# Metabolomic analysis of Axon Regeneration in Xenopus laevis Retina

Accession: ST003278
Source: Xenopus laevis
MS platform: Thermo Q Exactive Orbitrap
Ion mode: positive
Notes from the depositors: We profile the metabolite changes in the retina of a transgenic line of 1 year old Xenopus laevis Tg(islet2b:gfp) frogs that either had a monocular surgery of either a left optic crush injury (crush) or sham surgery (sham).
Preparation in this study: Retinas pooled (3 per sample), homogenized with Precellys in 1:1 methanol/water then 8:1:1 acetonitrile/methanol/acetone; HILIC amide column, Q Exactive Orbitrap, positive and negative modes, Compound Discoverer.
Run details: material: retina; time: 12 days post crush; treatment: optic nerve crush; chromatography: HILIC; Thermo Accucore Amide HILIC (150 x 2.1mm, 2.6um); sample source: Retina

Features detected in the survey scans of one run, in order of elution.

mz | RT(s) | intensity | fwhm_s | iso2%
389.2507 | 82 | 3.1e5 | 4 | -
385.2921 | 82 | 3.0e5 | 5 | -
439.2219 | 82 | 3.0e5 | 4 | -
116.1437 | 82 | 3.0e5 | 6 | -
589.2713 | 82 | 3.0e5 | 5 | -
465.2608 | 82 | 3.0e5 | 5 | -
503.3340 | 82 | 3.0e5 | 5 | -
141.1023 | 82 | 3.0e5 | 6 | -
786.4759 | 82 | 3.0e5 | 5 | -
396.3315 | 82 | 2.9e5 | 6 | -
434.2663 | 82 | 2.9e5 | 7 | -
401.2871 | 82 | 2.9e5 | 4 | -
380.3363 | 82 | 2.9e5 | 7 | -
591.3867 | 82 | 2.9e5 | 5 | -
517.3706 | 82 | 2.8e5 | 4 | -
140.0682 | 82 | 2.8e5 | 5 | -
148.0967 | 82 | 2.8e5 | 4 | -
519.3290 | 82 | 2.8e5 | 5 | -
575.4123 | 82 | 2.8e5 | 4 | -
449.3481 | 82 | 2.6e5 | 5 | -
541.2617 | 82 | 2.6e5 | 4 | -
577.3712 | 82 | 2.5e5 | 6 | -
763.3790 | 82 | 2.5e5 | 4 | -
415.2114 | 82 | 2.4e5 | 6 | -
195.1492 | 82 | 2.4e5 | 5 | -
635.4126 | 82 | 2.4e5 | 5 | -
485.2450 | 82 | 2.4e5 | 4 | -
204.0589 | 82 | 2.4e5 | 9 | -
479.0952 | 82 | 2.4e5 | 4 | -
499.2219 | 82 | 2.3e5 | 6 | -
172.1331 | 82 | 2.3e5 | 7 | -
126.0915 | 82 | 2.3e5 | 7 | -
276.2687 | 82 | 2.3e5 | 4 | -
434.3119 | 82 | 2.3e5 | 4 | -
334.2868 | 82 | 2.2e5 | 6 | -
489.3391 | 82 | 2.1e5 | 4 | -
366.3209 | 82 | 2.1e5 | 7 | -
74.0720 | 82 | 2.1e5 | 6 | -
91.0540 | 82 | 2.1e5 | 5 | -
702.5352 | 82 | 2.0e5 | 5 | -
400.3052 | 82 | 2.0e5 | 7 | -
368.2889 | 82 | 2.0e5 | 6 | -
339.1197 | 82 | 2.0e5 | 7 | -
388.3933 | 82 | 2.0e5 | 4 | -
545.2455 | 82 | 1.9e5 | 4 | -
713.4443 | 82 | 1.9e5 | 6 | -
511.0854 | 82 | 1.8e5 | 4 | -
561.3967 | 82 | 1.8e5 | 4 | -
245.1106 | 82 | 1.8e5 | 6 | -
357.2607 | 82 | 1.8e5 | 6 | -
386.2380 | 82 | 1.8e5 | 6 | -
221.0741 | 82 | 1.8e5 | 5 | -
391.1931 | 82 | 1.7e5 | 6 | -
547.3809 | 82 | 1.7e5 | 4 | -
286.2736 | 82 | 1.7e5 | 6 | -
272.2582 | 82 | 1.7e5 | 4 | -
230.2476 | 82 | 1.5e5 | 6 | -
546.3992 | 82 | 1.5e5 | 5 | -
619.4385 | 82 | 1.5e5 | 4 | -
566.3447 | 83 | 1.6e6 | 4 | -
610.3709 | 83 | 1.6e6 | 5 | 30
620.4361 | 83 | 1.6e6 | 4 | -
654.3969 | 83 | 1.2e6 | 5 | -
664.4621 | 83 | 1.0e6 | 4 | -
698.4233 | 83 | 9.7e5 | 5 | -
526.4306 | 83 | 9.1e5 | 5 | -
437.2352 | 83 | 9.1e5 | 4 | -
196.2058 | 83 | 9.0e5 | 4 | -
708.4881 | 83 | 7.5e5 | 4 | -
182.1903 | 83 | 7.4e5 | 4 | -
498.3993 | 83 | 7.2e5 | 4 | -
328.2324 | 83 | 7.0e5 | 7 | -
570.4567 | 83 | 6.9e5 | 5 | -
478.2922 | 83 | 6.6e5 | 7 | -
577.4132 | 83 | 6.6e5 | 4 | -
433.2833 | 83 | 6.3e5 | 4 | -
512.4151 | 83 | 6.2e5 | 5 | -
542.4254 | 83 | 5.6e5 | 4 | -
556.4412 | 83 | 5.3e5 | 5 | -
564.3580 | 83 | 5.2e5 | 4 | -
586.4517 | 83 | 4.5e5 | 4 | -
600.4673 | 83 | 4.4e5 | 4 | -
308.2427 | 83 | 4.3e5 | 4 | -
440.3576 | 83 | 4.3e5 | 4 | -
528.4100 | 83 | 4.0e5 | 4 | -
268.2113 | 83 | 3.9e5 | 6 | -
752.5148 | 83 | 3.8e5 | 4 | -
572.4361 | 83 | 3.7e5 | 4 | -
69.0454 | 83 | 3.5e5 | 6 | -
658.5089 | 83 | 3.2e5 | 4 | -
644.4932 | 83 | 3.1e5 | 4 | -
326.2531 | 83 | 3.1e5 | 8 | -
525.2878 | 83 | 2.6e5 | 4 | -
796.5402 | 83 | 2.5e5 | 5 | -
447.3823 | 83 | 2.4e5 | 5 | -
616.4622 | 83 | 2.4e5 | 4 | -
460.3105 | 83 | 2.4e5 | 5 | -
590.4254 | 83 | 2.4e5 | 5 | -
634.4509 | 83 | 2.4e5 | 5 | -
480.2892 | 83 | 2.3e5 | 5 | -
